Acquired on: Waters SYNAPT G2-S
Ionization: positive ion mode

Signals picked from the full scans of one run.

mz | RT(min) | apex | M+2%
197.9106 | 0.38 | 6.2e2 | -
114.9585 | 0.38 | 2.0e2 | -
209.9405 | 0.51 | 1.1e3 | -
116.9761 | 0.51 | 4.8e2 | -
243.8997 | 0.57 | 3.8e2 | -
177.1258 | 0.57 | 3.4e2 | -
291.8675 | 0.57 | 2.4e2 | -
171.1494 | 0.63 | 1.7e3 | -
123.0800 | 0.71 | 1.0e3 | -
267.1334 | 0.85 | 4.0e2 | -
134.0799 | 0.91 | 1.6e3 | -
135.0304 | 0.91 | 1.2e3 | -
169.0358 | 0.99 | 1.5e3 | -
173.9611 | 0.99 | 1.2e3 | -
133.9284 | 0.99 | 9.2e2 | -
216.9798 | 0.99 | 7.9e2 | -
265.0239 | 0.99 | 7.0e2 | -
186.9684 | 0.99 | 6.8e2 | -
114.9485 | 0.99 | 6.8e2 | -
199.9769 | 0.99 | 5.7e2 | -
144.9814 | 0.99 | 3.7e2 | -
174.9916 | 1.05 | 1.5e3 | -
154.0256 | 1.05 | 1.5e3 | -
241.0002 | 1.05 | 1.3e3 | -
355.0736 | 1.05 | 1.2e3 | -
143.9505 | 1.05 | 9.9e2 | -
159.9819 | 1.05 | 9.2e2 | -
256.9972 | 1.05 | 7.3e2 | -
126.9479 | 1.05 | 6.8e2 | -
235.0142 | 1.05 | 6.0e2 | -
155.9743 | 1.05 | 6.0e2 | -
484.1170 | 1.05 | 5.8e2 | -
141.9717 | 1.05 | 5.6e2 | -
301.9386 | 1.05 | 5.0e2 | -
187.1269 | 1.05 | 4.7e2 | -
127.9558 | 1.05 | 4.6e2 | -
174.9676 | 1.05 | 4.1e2 | -
184.9762 | 1.05 | 3.9e2 | -
135.0032 | 1.10 | 1.2e3 | -
281.0194 | 1.10 | 1.1e3 | -
